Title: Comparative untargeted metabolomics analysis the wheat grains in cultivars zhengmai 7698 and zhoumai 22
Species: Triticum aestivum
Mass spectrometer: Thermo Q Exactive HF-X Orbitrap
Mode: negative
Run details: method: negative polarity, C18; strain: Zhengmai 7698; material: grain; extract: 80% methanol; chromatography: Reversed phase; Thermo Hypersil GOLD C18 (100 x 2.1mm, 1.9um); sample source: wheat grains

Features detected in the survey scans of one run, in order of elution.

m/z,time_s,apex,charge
230.989,346,7.9e6,-
679.356,346,3.9e6,1
403.234,346,2.0e6,-
695.403,346,1.8e6,-
210.982,346,1.5e6,-
261.036,346,1.3e6,-
182.987,347,6.3e6,-
146.987,347,3.9e6,-
325.108,347,3.0e6,-
287.032,347,2.8e6,-
767.372,347,2.5e6,-
723.382,347,1.9e6,-
621.220,347,1.9e6,-
1271.881,347,1.4e6,3
317.197,347,1.2e6,-
289.011,348,5.2e6,-
178.992,348,4.9e6,-
681.371,348,4.6e6,1
198.998,348,4.0e6,-
395.034,348,2.1e6,-
197.118,348,2.1e6,-
331.119,348,1.8e6,-
297.113,348,1.5e6,-
721.366,348,1.4e6,-
317.043,348,1.1e6,-
263.129,348,3.4e6,-
441.076,348,2.5e6,-
175.097,348,2.3e6,-
175.112,348,1.7e6,-
677.340,348,1.6e6,-
295.072,348,1.4e6,-
357.192,348,1.4e6,-
215.129,348,1.4e6,-
373.088,349,4.1e6,-
375.166,349,3.1e6,-
497.217,349,1.7e6,-
321.017,349,5.5e6,-
509.261,349,5.2e6,1
253.010,349,3.1e6,-
375.104,349,3.1e6,-
